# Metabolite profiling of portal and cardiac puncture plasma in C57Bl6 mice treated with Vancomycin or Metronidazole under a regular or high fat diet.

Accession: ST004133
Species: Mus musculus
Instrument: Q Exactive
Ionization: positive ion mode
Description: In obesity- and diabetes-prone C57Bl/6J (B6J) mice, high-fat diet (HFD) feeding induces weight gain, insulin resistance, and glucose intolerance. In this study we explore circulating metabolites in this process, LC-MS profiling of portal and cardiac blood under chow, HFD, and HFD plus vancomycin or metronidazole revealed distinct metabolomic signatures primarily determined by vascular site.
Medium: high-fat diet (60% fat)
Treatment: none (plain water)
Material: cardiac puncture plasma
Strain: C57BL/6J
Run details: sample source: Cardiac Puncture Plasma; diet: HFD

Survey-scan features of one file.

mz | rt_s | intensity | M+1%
438.193 | 110 | 4.9e5 | -
131.533 | 110 | 4.0e5 | -
175.095 | 110 | 3.0e5 | -
232.026 | 110 | 2.5e5 | -
640.484 | 110 | 2.4e5 | -
286.163 | 110 | 1.2e6 | -
373.183 | 110 | 7.8e5 | -
529.334 | 110 | 7.6e5 | 35
611.245 | 110 | 7.4e5 | 48
211.132 | 110 | 6.8e5 | -
248.184 | 110 | 5.7e5 | -
193.121 | 110 | 4.6e5 | -
209.176 | 110 | 4.4e5 | -
262.199 | 110 | 3.4e5 | -
173.131 | 110 | 3.1e5 | -
282.167 | 110 | 2.9e5 | -
302.194 | 110 | 2.7e5 | -
279.193 | 110 | 2.2e5 | -
387.189 | 110 | 2.6e6 | 22
264.179 | 110 | 1.6e6 | -
198.184 | 110 | 1.1e6 | 10
267.157 | 110 | 9.9e5 | 11
208.168 | 110 | 8.5e5 | -
209.152 | 110 | 8.3e5 | 11
408.220 | 110 | 6.7e5 | 18
114.091 | 110 | 3.6e5 | -
381.214 | 110 | 3.0e5 | -
191.142 | 110 | 3.0e5 | -
211.168 | 110 | 2.9e5 | -
448.251 | 110 | 2.9e5 | -
450.230 | 110 | 2.7e5 | -
132.530 | 110 | 2.5e5 | -
193.157 | 110 | 2.4e5 | -
237.183 | 110 | 2.3e5 | -
569.325 | 110 | 2.3e5 | -
269.134 | 111 | 1.6e6 | 19
331.209 | 111 | 7.7e5 | -
78.802 | 111 | 6.6e5 | -
445.240 | 111 | 5.4e5 | -
480.277 | 111 | 3.8e5 | -
296.153 | 111 | 3.2e5 | -
547.344 | 111 | 3.1e5 | -
232.161 | 111 | 2.6e5 | -
420.219 | 111 | 2.5e5 | -
665.239 | 111 | 2.2e5 | -
522.220 | 111 | 2.0e5 | -
288.179 | 111 | 7.1e5 | -
235.131 | 111 | 4.0e5 | -
371.180 | 111 | 3.1e5 | -
234.132 | 111 | 2.5e5 | -
332.204 | 111 | 2.0e5 | -
275.174 | 111 | 8.6e5 | -
361.219 | 111 | 3.3e5 | -
277.141 | 111 | 2.2e5 | -
73.264 | 111 | 2.2e5 | -
123.080 | 111 | 2.2e6 | -
231.157 | 111 | 1.7e6 | -
295.149 | 111 | 1.4e6 | -
239.126 | 111 | 1.2e6 | -
197.116 | 111 | 8.2e5 | -
429.281 | 111 | 3.5e5 | -
515.318 | 111 | 3.1e5 | -
254.145 | 111 | 2.1e5 | -
176.070 | 111 | 1.9e5 | -
478.194 | 112 | 2.1e6 | 28
188.127 | 112 | 1.3e6 | -
242.137 | 112 | 1.1e6 | 21
209.116 | 112 | 9.4e5 | -
359.167 | 112 | 5.3e5 | -
392.370 | 112 | 3.7e5 | -
139.111 | 112 | 3.1e5 | -
391.266 | 112 | 2.9e5 | -
285.121 | 112 | 2.7e5 | -
380.225 | 112 | 2.3e5 | -
542.247 | 112 | 2.1e5 | -
657.250 | 112 | 2.1e5 | -
153.090 | 112 | 1.5e6 | -
192.137 | 112 | 1.1e6 | -
378.354 | 112 | 5.8e5 | -
394.204 | 112 | 4.6e5 | -
111.043 | 112 | 4.2e5 | -
361.328 | 112 | 2.0e5 | -
133.100 | 112 | 2.0e5 | -
233.137 | 112 | 2.2e6 | 14
304.209 | 112 | 1.0e6 | -
364.266 | 112 | 8.4e5 | 22
157.121 | 112 | 4.3e5 | -
317.193 | 112 | 4.3e5 | -
179.106 | 112 | 4.1e5 | -
237.991 | 112 | 3.4e5 | -
143.069 | 112 | 2.7e5 | -
129.054 | 112 | 2.6e5 | -
431.313 | 112 | 2.0e5 | -
279.017 | 112 | 2.2e6 | -
341.191 | 112 | 1.9e6 | 21
137.059 | 112 | 1.4e6 | 5
442.202 | 112 | 7.5e5 | 32
250.163 | 112 | 3.4e5 | -
380.188 | 112 | 3.3e5 | -
151.111 | 112 | 2.6e5 | -
494.189 | 112 | 2.6e5 | -
482.194 | 112 | 2.5e5 | -
75.176 | 112 | 2.4e5 | -
240.129 | 112 | 2.1e5 | -
627.239 | 112 | 2.0e5 | -
356.130 | 112 | 1.9e5 | -
223.975 | 112 | 1.8e5 | -
267.111 | 112 | 1.8e5 | -
155.069 | 113 | 1.9e6 | -
374.140 | 113 | 1.8e6 | 16
364.339 | 113 | 1.2e6 | -
253.141 | 113 | 1.0e6 | -
501.303 | 113 | 1.0e6 | 30
347.313 | 113 | 5.6e5 | -
228.122 | 113 | 4.7e5 | -
483.292 | 113 | 4.0e5 | -
81.069 | 113 | 3.7e5 | -
219.100 | 113 | 3.4e5 | -
115.038 | 113 | 2.8e5 | -
109.064 | 113 | 2.5e5 | -
345.151 | 113 | 2.4e5 | -
332.240 | 113 | 2.2e5 | -
343.126 | 113 | 2.2e5 | -
265.998 | 113 | 1.8e5 | -
325.115 | 113 | 1.1e6 | -
244.153 | 113 | 9.3e5 | 14
310.059 | 113 | 6.8e5 | -
333.297 | 113 | 5.5e5 | -
243.194 | 113 | 5.0e5 | -
282.028 | 113 | 4.8e5 | -
165.090 | 113 | 4.1e5 | -
181.085 | 113 | 3.9e5 | -
519.313 | 113 | 3.4e5 | -
333.188 | 113 | 2.9e5 | -
343.149 | 113 | 2.8e5 | -
272.147 | 113 | 2.6e5 | -
323.083 | 113 | 2.4e5 | -
155.106 | 113 | 1.0e6 | -
190.106 | 113 | 6.3e5 | -
205.121 | 113 | 6.0e5 | -
121.064 | 113 | 5.2e5 | -
191.163 | 113 | 4.3e5 | -
214.106 | 113 | 4.1e5 | -
354.333 | 113 | 4.1e5 | -
373.219 | 113 | 3.4e5 | -
207.100 | 113 | 2.8e5 | -
270.176 | 113 | 2.6e5 | -
309.166 | 113 | 2.4e5 | -
415.265 | 113 | 2.3e5 | -
225.111 | 113 | 1.6e6 | 16
141.054 | 113 | 1.6e6 | 12
113.059 | 113 | 1.2e6 | -
256.116 | 113 | 1.2e6 | -
137.095 | 113 | 7.3e5 | -
459.256 | 113 | 6.4e5 | -
71.794 | 113 | 5.0e5 | -
251.162 | 113 | 4.4e5 | -
71.085 | 113 | 4.1e5 | -
541.294 | 113 | 3.3e5 | -
228.230 | 113 | 3.1e5 | -
440.309 | 113 | 2.7e5 | -
365.343 | 113 | 2.5e5 | -
359.157 | 113 | 2.4e5 | -
111.080 | 113 | 2.0e5 | -
285.167 | 114 | 2.1e6 | 17
350.323 | 114 | 9.8e5 | 23
358.145 | 114 | 8.2e5 | -
261.204 | 114 | 6.6e5 | -
149.059 | 114 | 5.8e5 | -
220.059 | 114 | 3.9e5 | -
180.068 | 114 | 3.9e5 | -
375.153 | 114 | 3.4e5 | -
491.282 | 114 | 2.3e5 | -
455.260 | 114 | 2.2e5 | -
326.119 | 114 | 2.2e5 | -
448.251 | 114 | 1.9e5 | -
160.119 | 114 | 1.9e5 | -
158.153 | 114 | 2.6e6 | 10
336.308 | 114 | 1.9e6 | 22
361.173 | 114 | 1.7e6 | 23
100.075 | 114 | 1.2e6 | -
249.204 | 114 | 9.4e5 | -
224.090 | 114 | 8.3e5 | -
260.148 | 114 | 6.9e5 | -
267.118 | 114 | 6.3e5 | -
401.250 | 114 | 4.7e5 | -
413.213 | 114 | 4.3e5 | -
211.095 | 114 | 4.0e5 | -
297.203 | 114 | 3.9e5 | -
427.229 | 114 | 3.5e5 | -
118.085 | 114 | 3.5e5 | -
536.340 | 114 | 3.5e5 | -
492.210 | 114 | 3.3e5 | -
673.280 | 114 | 3.2e5 | -
295.012 | 114 | 2.6e5 | -
344.276 | 114 | 2.6e5 | -
419.260 | 114 | 2.5e5 | -
95.049 | 114 | 2.4e5 | -
431.203 | 114 | 2.3e5 | -
256.261 | 114 | 2.1e5 | -
366.173 | 114 | 2.0e5 | -
505.297 | 114 | 1.9e5 | -
318.225 | 114 | 2.1e6 | 18
209.077 | 114 | 1.7e6 | -
319.282 | 114 | 1.1e6 | -
441.245 | 114 | 5.7e5 | -
393.162 | 114 | 5.3e5 | -
631.270 | 114 | 5.3e5 | 40
473.271 | 114 | 5.2e5 | -
487.287 | 114 | 4.9e5 | -
431.224 | 114 | 4.6e5 | -
258.205 | 114 | 3.9e5 | -
226.106 | 114 | 3.0e5 | -
101.059 | 114 | 2.8e5 | -
508.204 | 114 | 2.6e5 | -
403.147 | 114 | 2.5e5 | -
70.010 | 114 | 2.2e5 | -
232.153 | 115 | 1.7e6 | -
313.160 | 115 | 9.7e5 | -
105.069 | 115 | 8.6e5 | -
237.147 | 115 | 7.3e5 | -
133.064 | 115 | 6.7e5 | -
414.318 | 115 | 4.5e5 | -
346.165 | 115 | 4.4e5 | -
387.234 | 115 | 3.1e5 | -
387.198 | 115 | 3.0e5 | -
345.224 | 115 | 2.8e5 | -
385.182 | 115 | 2.7e5 | -
399.198 | 115 | 2.6e5 | -
403.193 | 115 | 1.9e5 | -
389.131 | 115 | 1.9e5 | -
254.145 | 115 | 1.8e5 | -
414.171 | 115 | 1.9e6 | 22
95.085 | 115 | 1.5e6 | -
257.137 | 115 | 8.1e5 | -
81.069 | 115 | 7.9e5 | -
125.059 | 115 | 7.7e5 | -
118.064 | 115 | 6.9e5 | -
233.173 | 115 | 6.1e5 | -
336.323 | 115 | 5.0e5 | -
258.168 | 115 | 4.7e5 | -
359.203 | 115 | 4.4e5 | -
79.054 | 115 | 4.1e5 | -
274.164 | 115 | 3.6e5 | -
265.141 | 115 | 3.1e5 | -
210.111 | 115 | 3.0e5 | -
299.136 | 115 | 2.3e5 | -
178.085 | 115 | 2.0e5 | -
432.182 | 115 | 1.8e6 | 26
195.100 | 115 | 1.5e6 | 7
283.188 | 115 | 1.1e6 | 21
177.090 | 115 | 9.5e5 | -
127.111 | 115 | 9.1e5 | -
166.085 | 115 | 8.5e5 | -
422.381 | 115 | 6.2e5 | -
191.105 | 115 | 5.9e5 | -
97.064 | 115 | 4.7e5 | -
247.189 | 115 | 4.6e5 | -
345.188 | 115 | 4.3e5 | -
347.157 | 115 | 3.7e5 | -
156.073 | 115 | 3.5e5 | -
731.520 | 115 | 3.4e5 | -
448.229 | 115 | 3.0e5 | -
195.137 | 115 | 2.9e5 | -
371.121 | 115 | 2.5e5 | -
331.126 | 115 | 2.3e5 | -
200.091 | 115 | 2.1e5 | -
173.080 | 115 | 2.6e6 | 11
615.427 | 115 | 2.3e6 | 38
269.173 | 115 | 1.4e6 | -
234.132 | 115 | 1.3e6 | -
380.334 | 115 | 1.3e6 | 25
248.147 | 115 | 1.2e6 | -
294.189 | 115 | 1.1e6 | -
408.365 | 115 | 1.1e6 | 22
394.350 | 115 | 9.0e5 | 34
219.121 | 115 | 4.8e5 | -
303.178 | 115 | 4.8e5 | -
261.158 | 115 | 4.7e5 | -
645.286 | 115 | 4.6e5 | -
386.140 | 115 | 4.3e5 | -
127.075 | 115 | 4.0e5 | -
299.145 | 115 | 3.9e5 | -
149.095 | 115 | 3.8e5 | -
363.307 | 115 | 3.7e5 | -
494.225 | 115 | 3.1e5 | -
331.209 | 115 | 2.9e5 | -
183.137 | 115 | 2.8e5 | -
229.178 | 115 | 2.6e5 | -
472.224 | 115 | 2.5e5 | -
377.323 | 115 | 2.4e5 | -
172.132 | 115 | 2.3e5 | -
330.261 | 115 | 2.3e5 | -
243.121 | 116 | 1.4e6 | -
289.162 | 116 | 1.3e6 | 22
755.553 | 116 | 1.1e6 | 54
389.151 | 116 | 9.9e5 | 27
784.658 | 116 | 9.8e5 | 52
183.101 | 116 | 8.8e5 | -
280.173 | 116 | 6.7e5 | -
253.118 | 116 | 6.5e5 | -
438.376 | 116 | 6.5e5 | -
198.075 | 116 | 5.2e5 | -
738.527 | 116 | 5.1e5 | 53
306.188 | 116 | 4.1e5 | -
458.344 | 116 | 4.1e5 | -
345.142 | 116 | 4.0e5 | -
782.642 | 116 | 3.7e5 | -
154.085 | 116 | 3.4e5 | -
344.093 | 116 | 3.0e5 | -
466.407 | 116 | 2.4e5 | -
326.303 | 116 | 2.4e5 | -
331.172 | 116 | 2.4e5 | -
391.338 | 116 | 2.0e5 | -
223.168 | 116 | 1.8e5 | -
377.131 | 116 | 1.6e5 | -
480.275 | 116 | 2.6e6 | 28
333.142 | 116 | 2.3e6 | 21
244.189 | 116 | 2.1e6 | 15
226.179 | 116 | 1.7e6 | -
263.147 | 116 | 1.2e6 | -
220.116 | 116 | 1.1e6 | -
559.170 | 116 | 9.5e5 | 39
700.565 | 116 | 7.9e5 | 46
139.074 | 116 | 7.6e5 | -
424.360 | 116 | 7.1e5 | 38
452.391 | 116 | 5.4e5 | -
212.090 | 116 | 4.4e5 | -
152.070 | 116 | 3.8e5 | -
756.626 | 116 | 2.8e5 | -
783.583 | 116 | 2.6e5 | -
496.418 | 116 | 2.5e5 | -
433.091 | 116 | 2.2e5 | -
198.111 | 116 | 2.2e5 | -
143.106 | 116 | 2.0e5 | -
107.085 | 116 | 1.9e5 | -
102.709 | 116 | 1.8e5 | -
76.272 | 116 | 1.6e6 | -
181.025 | 116 | 1.4e6 | -
361.136 | 116 | 1.3e6 | 20
668.452 | 116 | 1.2e6 | 36
342.064 | 116 | 9.6e5 | -
198.051 | 116 | 9.3e5 | -
76.271 | 116 | 8.9e5 | -
370.059 | 116 | 6.8e5 | -
211.168 | 116 | 6.8e5 | -
193.158 | 116 | 5.8e5 | -
256.225 | 116 | 5.4e5 | -
708.444 | 116 | 5.3e5 | 32
167.106 | 116 | 5.1e5 | -
302.230 | 116 | 5.1e5 | -
76.384 | 116 | 4.8e5 | -
172.169 | 116 | 4.7e5 | -
462.264 | 116 | 4.6e5 | -
205.106 | 116 | 3.9e5 | -
212.163 | 116 | 3.8e5 | -
150.090 | 116 | 3.8e5 | -
482.402 | 116 | 3.7e5 | -
468.386 | 116 | 3.5e5 | -
613.260 | 116 | 3.4e5 | -
511.346 | 116 | 2.9e5 | -
540.231 | 116 | 2.9e5 | -
198.148 | 116 | 2.6e5 | -
359.121 | 116 | 2.5e5 | -
183.077 | 116 | 2.5e5 | -
256.189 | 116 | 2.3e5 | -
76.382 | 116 | 2.1e5 | -
617.433 | 116 | 2.0e5 | -
247.053 | 116 | 2.0e5 | -
417.182 | 116 | 1.9e5 | -
216.071 | 116 | 1.9e5 | -
374.131 | 116 | 1.8e5 | -
206.101 | 116 | 1.8e5 | -
766.648 | 116 | 1.8e5 | -
182.080 | 116 | 1.7e5 | -
246.058 | 116 | 1.5e6 | 13
163.132 | 116 | 9.3e5 | -
173.116 | 116 | 6.9e5 | -
258.057 | 116 | 6.1e5 | -
232.042 | 116 | 4.8e5 | -
274.199 | 116 | 3.5e5 | -
502.370 | 116 | 2.9e5 | -
244.225 | 116 | 2.9e5 | -
197.152 | 116 | 2.9e5 | -
300.287 | 116 | 2.8e5 | -
175.147 | 116 | 2.8e5 | -
184.132 | 116 | 2.3e5 | -
249.131 | 116 | 2.1e5 | -
154.093 | 116 | 2.0e5 | -
186.148 | 116 | 1.9e5 | -
316.245 | 116 | 1.8e5 | -
272.256 | 116 | 1.8e5 | -
219.157 | 116 | 1.8e5 | -
129.090 | 116 | 1.7e5 | -
71.085 | 117 | 8.9e5 | -
288.214 | 117 | 6.4e5 | -
242.210 | 117 | 6.3e5 | 21
167.069 | 117 | 5.7e5 | -
333.068 | 117 | 4.4e5 | -
216.194 | 117 | 3.5e5 | -
